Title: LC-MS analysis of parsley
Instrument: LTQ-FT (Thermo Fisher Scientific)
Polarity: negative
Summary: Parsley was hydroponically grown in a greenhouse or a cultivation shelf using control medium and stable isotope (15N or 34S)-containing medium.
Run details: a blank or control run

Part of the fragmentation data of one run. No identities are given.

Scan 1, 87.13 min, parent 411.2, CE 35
395.2:29
393.4:63
392.6:52
391.5:10
390.3:15
376.3:11
375.7:9
375.0:28
367.5:33
357.4:22
353.1:12
349.6:10
347.4:11
343.2:8
339.3:100
337.6:5
321.2:9
317.3:9
305.0:9
297.3:7
263.3:5
255.2:7

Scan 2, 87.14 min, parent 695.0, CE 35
695.0:4
677.3:6
658.6:3
650.5:3
648.2:3
634.6:2
631.0:100
574.0:3

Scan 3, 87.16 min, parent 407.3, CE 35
389.3:100
360.9:2
343.4:6
329.4:2
311.0:4

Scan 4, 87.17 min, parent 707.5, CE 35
707.6:3
697.9:9
692.3:3
689.0:22
685.2:3
671.5:3
661.3:15
660.5:6
643.0:2
593.3:4
577.5:3
572.5:6
483.6:5
456.6:7
447.6:9
445.3:5
424.9:3
279.4:100
277.2:33

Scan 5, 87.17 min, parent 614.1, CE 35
614.1:13
605.3:9
596.0:100
586.4:18
578.3:12
577.7:9
570.6:49
569.2:15
568.4:27
559.2:18
536.5:9
526.4:11
439.6:17
430.4:33
415.3:55
409.1:19
313.1:14
286.3:17
284.8:16
264.3:10
250.0:9
199.3:10

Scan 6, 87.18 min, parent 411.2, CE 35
395.2:23
393.4:44
392.5:26
391.5:16
390.4:13
375.3:7
373.3:3
368.2:5
367.4:25
366.4:5
365.4:27
357.4:56
355.7:3
353.4:3
341.4:5
339.3:100
327.1:3
306.1:5
263.0:4
255.4:5
227.2:3
225.1:4

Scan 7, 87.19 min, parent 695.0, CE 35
694.9:6
677.4:4
676.5:10
658.6:8
651.5:3
648.7:4
644.5:2
631.1:100
582.0:4
563.2:2
519.1:3
418.0:3

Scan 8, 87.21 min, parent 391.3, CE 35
374.2:3
373.3:36
347.0:2
345.3:100
337.2:6
334.9:2
331.1:4
329.4:3
327.3:18
299.4:4

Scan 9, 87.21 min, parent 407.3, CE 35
389.3:100
343.3:7
329.5:2

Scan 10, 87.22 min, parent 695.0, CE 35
695.0:3
676.4:5
659.0:5
648.8:3
631.1:100
627.7:3

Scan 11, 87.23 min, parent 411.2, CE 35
396.2:9
395.0:44
393.4:100
392.6:20
391.4:13
390.4:27
377.3:6
375.9:10
375.0:44
367.1:52
357.5:30
355.0:13
353.2:8
351.3:16
349.5:26
348.4:9
347.6:15
339.3:96
327.7:6
305.1:9
281.3:54
213.3:6

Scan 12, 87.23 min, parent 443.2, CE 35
425.2:66
423.4:9
407.4:20
399.6:33
397.2:30
389.5:36
388.4:67
387.4:100
382.7:11
381.5:10
379.4:12
370.9:19
366.5:13
355.2:13
353.4:52
339.4:11
335.3:20
313.1:18
293.3:9
285.3:9
277.4:15
253.3:13

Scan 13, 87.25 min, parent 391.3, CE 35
374.6:3
373.3:59
346.7:4
345.3:100
337.2:11
331.5:5
329.2:2
327.4:29
306.9:2
299.1:4
243.5:2

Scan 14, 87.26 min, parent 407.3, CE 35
389.4:100
343.3:9
329.4:2
311.0:4

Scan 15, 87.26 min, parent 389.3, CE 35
373.4:12
372.4:10
371.3:100
343.3:6
213.3:4

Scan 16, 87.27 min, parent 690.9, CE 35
691.0:34
684.9:40
677.0:20
674.6:11
673.0:62
672.3:45
660.1:19
654.7:22
652.9:8
644.8:100
626.3:15
622.6:20
621.9:15
610.6:5
606.1:10
595.3:43
583.2:26
582.5:12
578.8:8
558.3:6
543.3:10
398.0:14

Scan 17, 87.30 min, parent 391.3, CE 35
383.1:8
375.5:4
374.5:6
373.2:37
355.2:5
346.9:9
346.0:5
345.3:100
337.2:9
333.0:5
329.2:2
327.4:19
317.0:4
299.0:7
286.1:5

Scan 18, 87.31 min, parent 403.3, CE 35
395.5:7
387.4:68
386.0:16
385.2:100
369.4:9
367.1:11
359.6:4
357.9:3
357.2:65
353.1:11
341.2:8
339.3:91
335.2:4
328.1:5
315.1:5
309.4:3
293.2:4
289.5:4
275.1:4
255.2:15
151.1:5
148.9:7

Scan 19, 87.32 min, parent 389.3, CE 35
373.5:9
372.3:15
371.4:100
355.4:2
343.3:9
213.2:3
145.1:3

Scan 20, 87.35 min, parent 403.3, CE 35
387.4:47
385.2:64
384.5:25
372.6:3
363.0:7
361.5:3
359.2:11
358.0:7
357.0:100
345.2:7
340.0:4
339.2:48
337.1:4
315.1:5
311.1:6
293.2:3
291.0:5
290.1:3
275.2:4
267.0:3
152.9:6
148.9:3

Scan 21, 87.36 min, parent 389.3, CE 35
373.3:13
372.3:21
371.3:100
370.1:2
343.2:13
213.2:3

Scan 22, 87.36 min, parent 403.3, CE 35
389.4:2
388.1:2
387.3:100
385.4:4
375.4:3
369.1:3
362.0:2
361.2:4
360.2:3
359.3:28
355.5:2
341.4:29
323.1:3

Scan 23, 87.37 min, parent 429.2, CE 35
412.0:15
411.2:85
399.6:28
398.9:21
386.2:21
385.0:21
383.1:41
371.5:11
369.2:11
357.5:27
355.4:11
350.2:10
344.3:11
343.3:47
341.4:100
339.3:41
337.3:25
325.4:12
321.4:23
293.1:11
263.5:13
127.1:12

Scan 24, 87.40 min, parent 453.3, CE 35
435.0:4
407.4:100

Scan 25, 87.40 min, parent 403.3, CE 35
394.0:5
387.4:73
386.0:21
385.1:100
366.8:6
359.8:7
359.1:11
357.1:88
345.2:4
342.9:7
341.5:11
339.3:46
335.1:15
315.1:7
309.2:5
305.0:6
275.3:8
267.1:6
261.8:10
249.3:10
245.0:8
183.2:6

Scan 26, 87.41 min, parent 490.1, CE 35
454.3:100
444.3:3
443.3:3

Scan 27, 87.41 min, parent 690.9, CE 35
690.8:44
681.9:29
676.0:14
674.9:16
673.1:100
672.4:84
660.3:53
655.0:21
654.1:34
652.5:62
646.9:13
645.0:98
643.9:49
617.1:18
607.0:16
605.2:25
582.8:17
582.0:26
576.5:17
516.2:20
468.4:32
287.2:17

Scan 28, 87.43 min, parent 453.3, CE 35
434.9:6
407.4:100

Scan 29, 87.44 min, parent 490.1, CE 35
472.9:5
454.3:100

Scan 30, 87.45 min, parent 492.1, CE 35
474.4:6
456.3:100
455.2:26
454.2:49
445.7:7

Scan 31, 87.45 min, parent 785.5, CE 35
766.8:3
765.3:4
749.6:10
748.6:12
747.7:3
741.9:3
739.7:4
455.4:48
454.2:100

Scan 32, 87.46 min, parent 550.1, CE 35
541.7:8
535.4:6
534.3:5
533.0:3
531.7:13
530.3:7
514.3:32
506.5:10
505.4:4
504.2:17
500.2:5
494.3:3
479.4:5
470.7:10
460.2:2
454.2:100
392.1:7
311.5:2
279.8:2
272.8:2
219.8:68
201.7:18

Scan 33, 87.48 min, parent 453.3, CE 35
435.1:7
407.3:100

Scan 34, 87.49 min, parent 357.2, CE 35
341.4:16
339.3:100
323.3:7
321.7:2
315.3:3
313.2:4
310.7:3
299.4:3
297.2:3
285.3:6
271.2:7
269.3:2
259.3:4
257.3:4
243.2:3
229.3:3
201.1:2
185.2:3
171.1:4

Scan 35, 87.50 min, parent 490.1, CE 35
480.6:3
472.6:6
471.2:3
454.2:100
452.2:3
445.6:2
444.4:3
443.6:4

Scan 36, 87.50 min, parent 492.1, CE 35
475.0:2
474.0:5
473.4:2
456.3:100
455.3:36
454.2:51
445.6:5

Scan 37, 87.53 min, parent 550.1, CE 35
541.1:5
533.9:5
532.9:13
531.9:11
514.3:29
506.3:14
505.4:5
503.9:6
477.8:6
474.5:3
463.5:2
454.3:100
228.9:4
219.9:64
201.9:11

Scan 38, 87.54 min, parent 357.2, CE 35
341.3:13
339.3:100
323.3:7
311.1:2
299.5:5
297.2:5
287.5:3
285.2:3
283.4:2
271.2:3
269.3:3
257.1:4
243.1:3
229.2:3
227.1:2
215.2:2
201.1:4
187.1:5
185.1:2

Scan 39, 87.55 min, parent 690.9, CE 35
690.8:43
673.0:100
670.9:11
667.8:32
663.5:52
654.7:30
653.7:15
648.6:12
645.4:63
644.8:78
628.3:39
626.5:20
623.3:6
615.6:20
608.4:10
587.1:13
554.4:11
516.2:12
499.0:6
427.4:13
343.2:11
268.6:30

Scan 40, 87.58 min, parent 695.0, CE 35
677.0:6
631.1:100

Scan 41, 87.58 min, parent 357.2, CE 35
341.4:13
340.1:4
339.3:100
323.3:7
321.4:3
313.2:4
310.9:4
299.5:3
297.0:5
285.3:7
271.3:6
257.3:5
255.3:2
243.3:4
241.1:2
229.2:2
215.3:4
201.2:5
187.1:3
185.0:3
171.1:2

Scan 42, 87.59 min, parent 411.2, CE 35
395.4:12
393.4:100
392.5:47
390.6:27
377.0:11
376.4:8
375.5:9
367.3:55
365.2:18
357.3:46
353.1:22
349.4:16
339.3:53
331.1:9
325.2:12
321.5:15
313.3:7
305.4:14
281.5:8
219.3:8
213.4:8
191.3:9

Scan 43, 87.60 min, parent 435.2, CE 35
435.0:25
417.4:100
416.5:23
401.2:3
400.2:7
392.7:10
391.5:20
390.3:12
389.2:42
380.1:15
375.3:5
371.4:5
367.2:7
355.0:6
339.2:6
328.6:4
312.2:4
266.7:3
260.0:5
223.0:3
151.0:10
131.0:5

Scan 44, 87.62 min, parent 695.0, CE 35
694.9:4
676.5:5
631.1:100

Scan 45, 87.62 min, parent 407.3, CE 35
389.3:100
343.4:7

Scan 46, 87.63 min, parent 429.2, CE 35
413.3:25
411.5:100
410.7:32
400.4:22
395.5:14
393.6:36
386.8:18
385.3:55
384.2:13
383.2:43
382.0:10
375.3:18
365.0:20
362.2:10
357.2:15
343.2:86
341.5:69
339.3:92
325.2:20
293.0:50
263.4:28
191.2:18

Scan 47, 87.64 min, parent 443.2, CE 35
425.4:30
424.6:19
422.9:6
407.4:18
405.9:11
399.2:15
397.2:6
389.5:20
387.4:100
371.2:17
369.1:5
355.4:9
353.4:46
339.4:7
313.3:5
277.2:11
265.1:7
259.4:7
253.3:6
237.3:5
235.4:6
213.6:8

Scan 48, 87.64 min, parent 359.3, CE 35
343.3:6
341.2:100

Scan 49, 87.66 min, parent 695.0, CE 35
694.8:3
692.5:3
677.1:2
676.3:2
631.1:100
450.6:2

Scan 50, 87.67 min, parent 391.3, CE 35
375.5:6
374.4:6
373.5:57
353.3:2
346.9:2
345.2:100
337.3:8
327.3:21
301.1:2
299.2:4
275.0:3
237.1:3

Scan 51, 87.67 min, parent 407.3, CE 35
389.4:100
343.4:6
329.3:3
310.9:2

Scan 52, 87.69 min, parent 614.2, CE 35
596.1:80
595.4:100
582.4:18
579.8:18
577.9:36
576.4:47
575.7:36
570.4:18
569.7:18
568.4:87
567.3:12
558.0:12
552.7:12
545.6:10
515.4:18
485.6:24
461.0:12
341.2:10
318.3:13
311.2:15
257.9:16
239.1:44

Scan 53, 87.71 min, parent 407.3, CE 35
389.3:100
361.1:2
343.4:8
329.5:3
310.9:2

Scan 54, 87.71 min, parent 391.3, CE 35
375.4:3
374.3:8
373.3:33
345.4:100
344.8:13
337.2:16
327.3:13
323.1:2
164.8:6

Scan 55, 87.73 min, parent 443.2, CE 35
425.9:4
425.2:41
415.8:9
407.4:9
399.0:17
397.9:4
396.9:5
389.4:13
388.4:10
387.4:100
384.4:4
375.0:7
370.8:24
356.8:4
353.4:40
348.4:5
311.4:4
305.1:5
299.2:5
297.3:5
293.1:7
273.4:6

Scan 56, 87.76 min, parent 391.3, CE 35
375.3:3
374.3:3
373.3:37
346.5:5
345.3:100
341.4:3
337.4:9
327.5:8
319.9:3

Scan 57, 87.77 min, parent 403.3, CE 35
387.4:61
386.0:12
385.3:75
374.7:7
369.3:3
365.3:3
362.3:5
359.5:12
357.2:100
355.3:8
345.1:12
343.3:5
341.5:6
340.7:12
339.3:84
321.1:4
317.3:3
281.2:4
243.4:3
241.4:7
203.1:4
164.8:6

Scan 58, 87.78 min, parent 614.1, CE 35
596.4:86
595.6:100
578.4:54
571.8:44
570.2:39
569.3:26
568.1:11
567.4:44
564.2:11
556.3:17
554.6:13
551.2:14
546.1:28
518.6:13
500.2:10
493.3:19
443.6:17
439.7:31
422.3:11
283.0:17
256.1:10
213.3:22

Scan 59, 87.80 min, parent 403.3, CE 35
399.1:4
387.4:37
385.3:100
383.3:10
375.9:3
369.5:7
368.3:10
367.0:4
365.4:4
359.7:10
358.5:18
357.1:47
339.3:61
323.5:3
315.9:3
263.8:4
247.3:3
233.3:4
219.1:3
204.8:7
172.7:3
150.9:3

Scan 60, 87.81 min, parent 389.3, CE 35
374.3:2
373.4:14
372.4:17
371.3:100
343.2:5

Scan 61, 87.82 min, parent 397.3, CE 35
380.0:3
379.2:22
375.2:2
361.5:3
355.1:3
353.2:6
351.2:3
343.4:12
325.4:5
311.6:2
297.2:2
275.1:7
251.2:100

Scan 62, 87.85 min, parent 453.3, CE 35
435.0:5
407.3:100

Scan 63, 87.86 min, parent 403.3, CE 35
387.3:38
386.2:4
385.4:56
384.7:23
375.1:6
367.4:6
366.4:7
359.4:7
358.7:16
357.1:64
353.5:3
341.4:14
339.3:100
336.2:2
334.2:2
321.6:8
311.2:4
274.9:6
203.9:3
187.1:3
153.2:3
